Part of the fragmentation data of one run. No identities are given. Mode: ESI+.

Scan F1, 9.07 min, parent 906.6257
m/z 103.8524, rel 9; m/z 106.1097, rel 9; m/z 158.9638, rel 54; m/z 192.8733, rel 10; m/z 226.9496, rel 100; m/z 231.0073, rel 9; m/z 243.9456, rel 12; m/z 244.2223, rel 12; m/z 245.0970, rel 19; m/z 294.9390, rel 17; m/z 303.1196, rel 11; m/z 341.1559, rel 10; m/z 347.1592, rel 8; m/z 362.9286, rel 48; m/z 388.8451, rel 13; m/z 416.1803, rel 11; m/z 430.9185, rel 46; m/z 433.0014, rel 9; m/z 448.9785, rel 8; m/z 483.2348, rel 9; m/z 513.0141, rel 9; m/z 566.1297, rel 9; m/z 566.8763, rel 9; m/z 641.5136, rel 11; m/z 654.8139, rel 13; m/z 699.0862, rel 9; m/z 774.6801, rel 11; m/z 839.6976, rel 11

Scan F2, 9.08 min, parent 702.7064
m/z 112.1192, rel 10; m/z 130.9109, rel 10; m/z 150.0856, rel 11; m/z 157.9867, rel 11; m/z 158.1120, rel 12; m/z 158.9609, rel 97; m/z 159.8055, rel 9; m/z 226.9492, rel 100; m/z 227.9561, rel 9; m/z 243.9485, rel 10; m/z 257.1500, rel 11; m/z 285.0364, rel 9; m/z 304.1563, rel 10; m/z 322.1620, rel 11; m/z 362.9196, rel 10; m/z 389.1745, rel 11; m/z 407.8944, rel 10; m/z 410.2653, rel 10; m/z 481.3071, rel 9; m/z 603.4231, rel 9; m/z 658.9962, rel 12; m/z 664.9565, rel 10; m/z 669.9662, rel 28; m/z 672.9195, rel 10; m/z 680.4521, rel 13; m/z 680.7632, rel 12; m/z 686.6180, rel 14; m/z 700.3387, rel 10

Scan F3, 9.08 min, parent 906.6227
m/z 116.0559, rel 9; m/z 135.0048, rel 10; m/z 158.9621, rel 40; m/z 159.0090, rel 10; m/z 226.8547, rel 9; m/z 226.9489, rel 100; m/z 234.2704, rel 8; m/z 242.9238, rel 8; m/z 243.9372, rel 9; m/z 247.0888, rel 8; m/z 255.2323, rel 8; m/z 270.1557, rel 9; m/z 294.9350, rel 19; m/z 298.9206, rel 9; m/z 333.1165, rel 8; m/z 362.9237, rel 19; m/z 364.9531, rel 9; m/z 366.1035, rel 10; m/z 420.2378, rel 8; m/z 430.9183, rel 24; m/z 438.1808, rel 12; m/z 498.8973, rel 12; m/z 504.8604, rel 9; m/z 511.1178, rel 8; m/z 566.9109, rel 10; m/z 567.9017, rel 8; m/z 633.1027, rel 8; m/z 702.8651, rel 8

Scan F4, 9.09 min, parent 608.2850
m/z 156.9827, rel 39; m/z 158.9713, rel 27; m/z 197.9644, rel 31; m/z 200.9494, rel 26; m/z 205.0524, rel 33; m/z 214.2356, rel 27; m/z 226.9484, rel 44; m/z 243.7310, rel 33; m/z 251.8952, rel 38; m/z 255.2399, rel 35; m/z 271.1546, rel 31; m/z 281.1388, rel 35; m/z 283.2627, rel 100; m/z 334.0725, rel 25; m/z 337.9359, rel 26; m/z 366.9074, rel 24; m/z 388.2524, rel 31; m/z 418.9577, rel 26; m/z 431.4289, rel 31; m/z 456.7881, rel 40; m/z 539.4225, rel 34; m/z 552.8637, rel 28; m/z 576.4135, rel 41; m/z 584.3389, rel 30; m/z 588.3918, rel 26; m/z 604.8270, rel 27; m/z 605.4143, rel 33; m/z 606.4349, rel 31

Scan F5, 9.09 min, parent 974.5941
m/z 125.9917, rel 10; m/z 136.8425, rel 10; m/z 158.9610, rel 18; m/z 162.9430, rel 11; m/z 187.1915, rel 11; m/z 226.9502, rel 100; m/z 227.9536, rel 11; m/z 242.9269, rel 23; m/z 294.9356, rel 18; m/z 362.9238, rel 42; m/z 363.0667, rel 11; m/z 363.9324, rel 10; m/z 391.9041, rel 10; m/z 392.2705, rel 10; m/z 430.9153, rel 40; m/z 431.9096, rel 10; m/z 435.8925, rel 10; m/z 498.8957, rel 15; m/z 534.5938, rel 10; m/z 538.9095, rel 12; m/z 566.8838, rel 24; m/z 568.8887, rel 10; m/z 570.0190, rel 10; m/z 591.7615, rel 12; m/z 719.3102, rel 13; m/z 909.6306, rel 13; m/z 925.3473, rel 11; m/z 971.6547, rel 10

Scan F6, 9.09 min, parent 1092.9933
m/z 107.9627, rel 37; m/z 128.9509, rel 46; m/z 158.9623, rel 77; m/z 173.9451, rel 44; m/z 226.9521, rel 100; m/z 242.9258, rel 37; m/z 270.9908, rel 38; m/z 294.9391, rel 42; m/z 309.2834, rel 48; m/z 331.1579, rel 39; m/z 348.1944, rel 38; m/z 376.1600, rel 37; m/z 379.1884, rel 39; m/z 395.1731, rel 37; m/z 401.9234, rel 44; m/z 411.8672, rel 37; m/z 422.8939, rel 38; m/z 431.1850, rel 40; m/z 447.9048, rel 38; m/z 497.1139, rel 42; m/z 498.3882, rel 38; m/z 498.8999, rel 38; m/z 547.1461, rel 38; m/z 634.8744, rel 36; m/z 660.8060, rel 36; m/z 703.5604, rel 56; m/z 932.8209, rel 39; m/z 935.7774, rel 38

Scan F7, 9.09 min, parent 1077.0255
m/z 139.1849, rel 19; m/z 158.9606, rel 21; m/z 214.2385, rel 20; m/z 226.9521, rel 100; m/z 230.7894, rel 19; m/z 242.9198, rel 25; m/z 281.0520, rel 23; m/z 297.0722, rel 23; m/z 331.9914, rel 22; m/z 342.9962, rel 20; m/z 355.0717, rel 21; m/z 362.9305, rel 32; m/z 379.9251, rel 21; m/z 401.9336, rel 20; m/z 422.7711, rel 23; m/z 430.9027, rel 25; m/z 448.8896, rel 19; m/z 462.9080, rel 19; m/z 468.8791, rel 22; m/z 535.9383, rel 22; m/z 537.9285, rel 23; m/z 539.9912, rel 21; m/z 577.9100, rel 19; m/z 600.9226, rel 23; m/z 692.9322, rel 21; m/z 769.4869, rel 22; m/z 1042.8051, rel 22; m/z 1074.9714, rel 22

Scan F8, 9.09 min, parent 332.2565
m/z 119.0900, rel 48; m/z 128.8560, rel 25; m/z 140.8383, rel 46; m/z 196.0983, rel 41; m/z 197.1113, rel 41; m/z 240.1833, rel 32; m/z 240.2682, rel 100; m/z 240.3005, rel 35; m/z 241.2687, rel 39; m/z 248.1034, rel 29; m/z 301.1669, rel 59; m/z 303.1575, rel 49; m/z 303.1921, rel 54; m/z 318.2019, rel 39

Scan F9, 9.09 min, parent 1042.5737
m/z 97.9298, rel 8; m/z 151.0674, rel 8; m/z 158.9648, rel 21; m/z 216.9210, rel 8; m/z 226.9514, rel 100; m/z 227.9531, rel 18; m/z 242.9238, rel 12; m/z 255.9355, rel 9; m/z 266.9662, rel 9; m/z 284.9894, rel 8; m/z 362.9249, rel 23; m/z 363.9438, rel 9; m/z 399.0796, rel 10; m/z 399.2625, rel 11; m/z 424.2127, rel 8; m/z 430.9125, rel 37; m/z 431.9153, rel 11; m/z 432.9432, rel 8; m/z 437.1950, rel 8; m/z 483.1732, rel 8; m/z 498.8895, rel 18; m/z 541.2267, rel 8; m/z 558.3994, rel 10; m/z 633.8240, rel 8; m/z 696.1316, rel 8; m/z 706.9113, rel 8; m/z 709.8405, rel 9; m/z 796.8099, rel 8

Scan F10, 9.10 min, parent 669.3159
m/z 109.1031, rel 41; m/z 117.9223, rel 31; m/z 134.9956, rel 36; m/z 137.0078, rel 36; m/z 158.9619, rel 53; m/z 160.9750, rel 32; m/z 175.9536, rel 30; m/z 176.0328, rel 36; m/z 185.1522, rel 32; m/z 226.9495, rel 74; m/z 230.9225, rel 30; m/z 241.0762, rel 32; m/z 251.1724, rel 37; m/z 265.9580, rel 33; m/z 276.0167, rel 33; m/z 283.2626, rel 89; m/z 284.9121, rel 32; m/z 297.2812, rel 32; m/z 311.2908, rel 100; m/z 312.2991, rel 68; m/z 331.2014, rel 34; m/z 362.9221, rel 34; m/z 395.1770, rel 31; m/z 462.2146, rel 32; m/z 635.8799, rel 33; m/z 647.4548, rel 35; m/z 666.2144, rel 31; m/z 666.4583, rel 37

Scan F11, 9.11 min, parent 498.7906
m/z 122.0952, rel 21; m/z 134.0885, rel 23; m/z 154.8433, rel 8; m/z 156.1437, rel 18; m/z 158.9634, rel 100; m/z 159.9668, rel 16; m/z 169.0612, rel 7; m/z 184.8817, rel 15; m/z 185.8789, rel 19; m/z 199.0105, rel 30; m/z 200.9271, rel 2; m/z 207.0296, rel 13; m/z 226.9476, rel 56; m/z 227.9505, rel 14; m/z 245.1222, rel 13; m/z 275.0788, rel 18; m/z 292.9059, rel 20; m/z 315.2096, rel 15; m/z 327.8312, rel 19; m/z 352.0566, rel 16; m/z 429.4847, rel 18; m/z 441.3366, rel 10; m/z 466.2289, rel 10; m/z 467.8111, rel 18; m/z 496.3029, rel 9

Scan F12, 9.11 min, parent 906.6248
m/z 158.9640, rel 29; m/z 159.0017, rel 8; m/z 207.9097, rel 6; m/z 222.8145, rel 10; m/z 226.0943, rel 7; m/z 226.9103, rel 8; m/z 226.9505, rel 100; m/z 227.2029, rel 10; m/z 227.9505, rel 20; m/z 247.0923, rel 8; m/z 264.9187, rel 7; m/z 294.9379, rel 12; m/z 301.2033, rel 8; m/z 311.0118, rel 8; m/z 348.1800, rel 7; m/z 362.9266, rel 40; m/z 363.9365, rel 7; m/z 411.1291, rel 6; m/z 420.8669, rel 8; m/z 420.9066, rel 8; m/z 424.1191, rel 7; m/z 430.9114, rel 8; m/z 435.8806, rel 6; m/z 497.2389, rel 7; m/z 498.8986, rel 6; m/z 634.8953, rel 8; m/z 702.8479, rel 8; m/z 842.6017, rel 7

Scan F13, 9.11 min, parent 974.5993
m/z 158.9634, rel 38; m/z 174.9362, rel 9; m/z 186.8325, rel 12; m/z 212.1118, rel 9; m/z 223.8941, rel 10; m/z 226.9509, rel 100; m/z 228.9683, rel 10; m/z 243.9427, rel 9; m/z 311.0048, rel 10; m/z 362.9251, rel 59; m/z 365.1223, rel 15; m/z 418.1969, rel 12; m/z 430.9133, rel 59; m/z 432.9024, rel 9; m/z 434.8882, rel 15; m/z 437.2071, rel 9; m/z 460.9283, rel 12; m/z 465.2102, rel 13; m/z 472.9005, rel 12; m/z 582.8685, rel 9; m/z 587.8087, rel 11; m/z 626.8745, rel 11; m/z 634.9077, rel 10; m/z 704.4117, rel 9; m/z 719.8558, rel 10; m/z 814.5432, rel 10; m/z 971.6498, rel 13; m/z 972.6368, rel 15

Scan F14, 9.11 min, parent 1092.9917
m/z 173.0724, rel 39; m/z 214.9590, rel 34; m/z 226.9475, rel 100; m/z 243.9416, rel 28; m/z 339.1228, rel 29; m/z 353.0544, rel 33; m/z 355.0650, rel 26; m/z 362.9177, rel 64; m/z 410.8589, rel 30; m/z 427.2892, rel 37; m/z 430.9343, rel 39; m/z 437.8815, rel 27; m/z 453.8839, rel 40; m/z 465.2124, rel 32; m/z 479.2012, rel 28; m/z 493.1202, rel 35; m/z 498.8971, rel 26; m/z 502.9178, rel 30; m/z 525.4356, rel 37; m/z 550.1771, rel 27; m/z 556.8493, rel 27; m/z 570.8564, rel 28; m/z 634.8876, rel 27; m/z 730.8223, rel 28; m/z 753.4738, rel 36; m/z 789.0941, rel 28; m/z 897.8228, rel 29; m/z 988.7312, rel 28

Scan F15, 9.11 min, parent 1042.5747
m/z 158.9618, rel 17; m/z 226.9509, rel 100; m/z 227.9505, rel 21; m/z 228.9561, rel 19; m/z 232.9171, rel 15; m/z 265.9660, rel 22; m/z 266.9634, rel 16; m/z 271.0436, rel 16; m/z 294.9366, rel 26; m/z 297.2854, rel 17; m/z 301.1031, rel 15; m/z 362.9229, rel 55; m/z 363.9291, rel 13; m/z 381.3430, rel 14; m/z 412.9187, rel 13; m/z 430.9139, rel 57; m/z 431.9423, rel 17; m/z 464.8891, rel 15; m/z 473.9095, rel 19; m/z 498.9034, rel 34; m/z 608.4111, rel 15; m/z 630.8322, rel 14; m/z 634.9189, rel 27; m/z 680.1989, rel 14; m/z 725.9614, rel 14; m/z 840.9041, rel 17; m/z 987.7927, rel 17; m/z 1039.9230, rel 14

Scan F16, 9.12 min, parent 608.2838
m/z 106.9499, rel 44; m/z 128.9511, rel 32; m/z 129.9815, rel 39; m/z 155.9697, rel 29; m/z 158.9632, rel 81; m/z 164.0757, rel 37; m/z 177.1253, rel 33; m/z 200.9513, rel 37; m/z 203.0003, rel 33; m/z 226.9538, rel 32; m/z 236.9131, rel 40; m/z 238.0202, rel 37; m/z 270.9486, rel 38; m/z 270.9730, rel 30; m/z 282.2515, rel 34; m/z 283.2632, rel 100; m/z 285.0066, rel 68; m/z 311.2916, rel 41; m/z 312.3083, rel 33; m/z 343.3248, rel 29; m/z 418.8483, rel 45; m/z 420.2262, rel 31; m/z 441.9054, rel 29; m/z 523.2390, rel 45; m/z 576.4095, rel 31; m/z 605.4160, rel 84; m/z 606.3756, rel 37; m/z 606.4344, rel 48

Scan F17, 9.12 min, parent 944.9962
m/z 158.9648, rel 68; m/z 163.0449, rel 42; m/z 226.9482, rel 100; m/z 227.9565, rel 37; m/z 252.8789, rel 43; m/z 258.8894, rel 37; m/z 265.9626, rel 72; m/z 268.9637, rel 36; m/z 270.9748, rel 37; m/z 304.1359, rel 36; m/z 311.9461, rel 43; m/z 329.1442, rel 40; m/z 354.8929, rel 54; m/z 362.9209, rel 85; m/z 388.8454, rel 37; m/z 400.9032, rel 40; m/z 401.9360, rel 38; m/z 404.9261, rel 48; m/z 430.9151, rel 55; m/z 438.8649, rel 38; m/z 454.8639, rel 41; m/z 465.2239, rel 36; m/z 469.3583, rel 52; m/z 498.9013, rel 43; m/z 525.8143, rel 38; m/z 566.8834, rel 38; m/z 660.8582, rel 39; m/z 796.7886, rel 36

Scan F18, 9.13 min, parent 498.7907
m/z 105.0057, rel 6; m/z 133.0858, rel 12; m/z 142.9367, rel 8; m/z 147.0827, rel 9; m/z 158.9635, rel 100; m/z 160.9653, rel 7; m/z 162.9439, rel 14; m/z 172.1469, rel 12; m/z 182.9010, rel 10; m/z 184.8846, rel 24; m/z 185.0389, rel 8; m/z 197.9761, rel 10; m/z 207.1530, rel 13; m/z 226.9484, rel 48; m/z 227.0322, rel 10; m/z 232.9690, rel 11; m/z 237.0175, rel 10; m/z 244.1077, rel 11; m/z 252.8797, rel 7; m/z 254.9151, rel 9; m/z 297.0387, rel 7; m/z 317.0996, rel 11; m/z 331.0609, rel 8; m/z 400.3499, rel 11; m/z 400.9435, rel 7; m/z 418.3438, rel 13; m/z 496.2901, rel 8; m/z 496.3433, rel 14

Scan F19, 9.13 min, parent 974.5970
m/z 114.8480, rel 9; m/z 135.0005, rel 9; m/z 149.1221, rel 8; m/z 158.9624, rel 15; m/z 226.9510, rel 100; m/z 227.9534, rel 15; m/z 230.0831, rel 7; m/z 283.1921, rel 7; m/z 294.9365, rel 15; m/z 302.1992, rel 8; m/z 362.9278, rel 37; m/z 363.9347, rel 11; m/z 371.1521, rel 8; m/z 430.8597, rel 7; m/z 430.9102, rel 31; m/z 434.9052, rel 10; m/z 459.8953, rel 8; m/z 498.8975, rel 15; m/z 499.9101, rel 8; m/z 566.8815, rel 7; m/z 566.9503, rel 7; m/z 586.3145, rel 7; m/z 608.4265, rel 8; m/z 641.1418, rel 8; m/z 700.5775, rel 7; m/z 911.6819, rel 9; m/z 961.7961, rel 9; m/z 971.6396, rel 9

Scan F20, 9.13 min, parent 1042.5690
m/z 108.0664, rel 9; m/z 158.9632, rel 32; m/z 197.9985, rel 8; m/z 226.9513, rel 100; m/z 227.9514, rel 11; m/z 265.9580, rel 7; m/z 294.9351, rel 10; m/z 294.9671, rel 9; m/z 329.2386, rel 9; m/z 336.9313, rel 8; m/z 362.9247, rel 22; m/z 362.9667, rel 9; m/z 363.9263, rel 9; m/z 365.1569, rel 7; m/z 419.9288, rel 7; m/z 430.9125, rel 42; m/z 431.9172, rel 26; m/z 498.9037, rel 18; m/z 498.9717, rel 9; m/z 535.4836, rel 8; m/z 566.8905, rel 15; m/z 566.9236, rel 7; m/z 610.3770, rel 10; m/z 625.8391, rel 8; m/z 631.7729, rel 7; m/z 702.8814, rel 8; m/z 747.9507, rel 8; m/z 777.8200, rel 7

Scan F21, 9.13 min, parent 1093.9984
m/z 190.0538, rel 96; m/z 227.9567, rel 73; m/z 238.9055, rel 65; m/z 242.9306, rel 76; m/z 243.9303, rel 84; m/z 263.9093, rel 64; m/z 265.9613, rel 71; m/z 270.9784, rel 67; m/z 286.0494, rel 62; m/z 311.9183, rel 62; m/z 362.9220, rel 67; m/z 394.8774, rel 69; m/z 430.9233, rel 71; m/z 437.1743, rel 67; m/z 439.1614, rel 89; m/z 441.9602, rel 85; m/z 454.1431, rel 73; m/z 463.8646, rel 76; m/z 466.2294, rel 93; m/z 483.1745, rel 80; m/z 524.8524, rel 73; m/z 552.1541, rel 67; m/z 573.4658, rel 82; m/z 713.4791, rel 64; m/z 758.8652, rel 62; m/z 770.8641, rel 67; m/z 993.7386, rel 76; m/z 1091.2898, rel 100

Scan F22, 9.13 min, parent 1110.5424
m/z 109.1033, rel 14; m/z 135.0028, rel 13; m/z 158.9645, rel 27; m/z 226.9525, rel 100; m/z 227.9567, rel 12; m/z 242.9176, rel 13; m/z 265.1393, rel 13; m/z 294.9396, rel 24; m/z 299.0659, rel 13; m/z 317.2130, rel 13; m/z 353.9004, rel 14; m/z 362.9261, rel 35; m/z 369.1954, rel 12; m/z 394.8853, rel 12; m/z 430.9122, rel 38; m/z 481.3170, rel 13; m/z 498.9044, rel 21; m/z 505.8593, rel 11; m/z 511.9248, rel 12; m/z 566.8923, rel 24; m/z 621.5497, rel 11; m/z 631.8430, rel 13; m/z 634.8800, rel 24; m/z 702.8708, rel 16; m/z 746.3895, rel 12; m/z 760.8402, rel 12; m/z 910.6666, rel 13; m/z 945.7909, rel 11

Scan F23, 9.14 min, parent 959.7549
m/z 123.0870, rel 31; m/z 158.9641, rel 44; m/z 181.0137, rel 36; m/z 195.0967, rel 36; m/z 226.9507, rel 100; m/z 242.9368, rel 30; m/z 288.8839, rel 27; m/z 311.2877, rel 58; m/z 362.9287, rel 26; m/z 378.8911, rel 27; m/z 379.9222, rel 28; m/z 420.8880, rel 31; m/z 434.8886, rel 34; m/z 437.1951, rel 26; m/z 439.8457, rel 27; m/z 445.1458, rel 27; m/z 450.3636, rel 32; m/z 465.2129, rel 27; m/z 469.9453, rel 29; m/z 482.2213, rel 31; m/z 488.8827, rel 33; m/z 513.4659, rel 26; m/z 526.7234, rel 27; m/z 563.3734, rel 29; m/z 605.8176, rel 33; m/z 689.5485, rel 28; m/z 702.8814, rel 34; m/z 940.0585, rel 26

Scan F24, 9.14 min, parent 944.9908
m/z 158.9691, rel 19; m/z 197.1118, rel 27; m/z 226.9501, rel 100; m/z 227.9537, rel 19; m/z 242.9227, rel 21; m/z 265.9620, rel 26; m/z 270.9705, rel 19; m/z 280.8926, rel 16; m/z 280.9960, rel 17; m/z 301.2054, rel 20; m/z 310.9069, rel 18; m/z 336.2996, rel 23; m/z 336.8254, rel 17; m/z 336.9220, rel 16; m/z 352.9216, rel 24; m/z 356.8831, rel 17; m/z 362.9213, rel 19; m/z 401.9298, rel 17; m/z 418.1892, rel 17; m/z 430.9398, rel 23; m/z 434.8969, rel 20; m/z 488.4911, rel 16; m/z 497.9941, rel 17; m/z 565.1273, rel 24; m/z 566.8692, rel 17; m/z 626.7704, rel 22; m/z 631.8530, rel 19; m/z 718.8637, rel 17

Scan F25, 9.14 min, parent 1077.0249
m/z 102.0955, rel 22; m/z 128.9490, rel 19; m/z 135.0075, rel 19; m/z 158.9659, rel 28; m/z 183.9792, rel 28; m/z 226.9503, rel 100; m/z 239.0963, rel 19; m/z 268.8335, rel 21; m/z 281.0560, rel 21; m/z 294.9408, rel 34; m/z 294.9671, rel 24; m/z 300.0683, rel 25; m/z 342.0136, rel 19; m/z 352.8753, rel 20; m/z 400.0672, rel 20; m/z 401.1468, rel 19; m/z 430.1123, rel 20; m/z 430.9185, rel 35; m/z 447.8994, rel 35; m/z 470.9641, rel 20; m/z 488.4384, rel 20; m/z 498.9005, rel 21; m/z 536.9584, rel 19; m/z 574.5482, rel 23; m/z 669.1731, rel 21; m/z 864.7686, rel 20; m/z 1014.7276, rel 19; m/z 1061.8011, rel 27

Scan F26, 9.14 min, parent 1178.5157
m/z 111.9530, rel 11; m/z 158.9653, rel 13; m/z 226.9502, rel 100; m/z 237.9406, rel 11; m/z 242.9253, rel 16; m/z 294.9364, rel 10; m/z 327.0428, rel 16; m/z 362.9203, rel 54; m/z 363.0871, rel 11; m/z 372.1957, rel 11; m/z 422.8949, rel 17; m/z 430.9063, rel 23; m/z 442.2239, rel 13; m/z 451.0438, rel 13; m/z 498.8922, rel 15; m/z 515.4792, rel 11; m/z 566.8896, rel 34; m/z 571.4182, rel 11; m/z 634.8782, rel 26; m/z 647.8616, rel 11; m/z 651.4328, rel 11; m/z 655.8596, rel 11; m/z 702.8477, rel 11; m/z 703.0502, rel 14; m/z 704.8403, rel 12; m/z 719.8245, rel 10; m/z 1027.7338, rel 11; m/z 1111.4011, rel 11

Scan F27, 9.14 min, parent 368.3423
m/z 108.9890, rel 35; m/z 114.0879, rel 35; m/z 195.0995, rel 26; m/z 223.1951, rel 32; m/z 240.2641, rel 22; m/z 267.0287, rel 33; m/z 277.8256, rel 48; m/z 282.2903, rel 51; m/z 294.1337, rel 38; m/z 324.1448, rel 23; m/z 324.3264, rel 100; m/z 325.3359, rel 33; m/z 327.3164, rel 15

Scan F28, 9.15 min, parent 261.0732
m/z 148.1053, rel 60; m/z 169.9188, rel 63; m/z 173.1116, rel 93; m/z 209.0965, rel 9; m/z 242.1648, rel 19; m/z 244.1043, rel 77; m/z 246.1296, rel 61; m/z 259.1328, rel 100

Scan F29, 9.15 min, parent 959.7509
m/z 184.8925, rel 36; m/z 216.9331, rel 30; m/z 226.9484, rel 100; m/z 226.9809, rel 49; m/z 228.9612, rel 39; m/z 242.9286, rel 38; m/z 270.9781, rel 30; m/z 287.9710, rel 32; m/z 294.9361, rel 37; m/z 302.9431, rel 43; m/z 311.2927, rel 26; m/z 331.8287, rel 27; m/z 338.9547, rel 28; m/z 359.1799, rel 42; m/z 362.9153, rel 33; m/z 374.2562, rel 37; m/z 401.9559, rel 26; m/z 420.8874, rel 29; m/z 425.2224, rel 37; m/z 437.1946, rel 26; m/z 466.2160, rel 45; m/z 570.8659, rel 34; m/z 589.4117, rel 28; m/z 612.1323, rel 31; m/z 685.1336, rel 34; m/z 728.7632, rel 28; m/z 804.8367, rel 26; m/z 895.7487, rel 26

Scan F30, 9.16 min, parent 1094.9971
m/z 135.0073, rel 60; m/z 153.0826, rel 37; m/z 158.9615, rel 41; m/z 193.8199, rel 37; m/z 226.9543, rel 100; m/z 242.9172, rel 45; m/z 242.9269, rel 34; m/z 242.9340, rel 41; m/z 265.9563, rel 38; m/z 270.9781, rel 42; m/z 298.9073, rel 40; m/z 362.9335, rel 38; m/z 372.9060, rel 43; m/z 376.9987, rel 41; m/z 381.2808, rel 43; m/z 430.9189, rel 41; m/z 434.8840, rel 44; m/z 435.8931, rel 40; m/z 447.9084, rel 36; m/z 498.9000, rel 46; m/z 540.8942, rel 40; m/z 587.5385, rel 37; m/z 634.8675, rel 38; m/z 650.3810, rel 45; m/z 915.6212, rel 35; m/z 925.8028, rel 35; m/z 1000.7452, rel 38; m/z 1018.8579, rel 46

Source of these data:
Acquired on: maXis
Preparation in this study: Compounds diluted from 10 mM DMSO stock into methanol to 10 µM; Kinetex C18 column, 7 min water-acetonitrile gradient with 0.1% formic acid, Bruker maXis qTOF, positive ESI, data-dependent MS/MS.
Run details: material: 5-(3-Furan-2-yl-acryloyl)-2,2-dimethyl-4,6-dioxo-cyclohexanecarboxylic acid methyl ester; extract: methanol; run type: standard; method: Bruker maXis qTOF, C18, positive ESI, data-dependent MS/MS
Title: Pretwick Phytochemical Library (NIH)
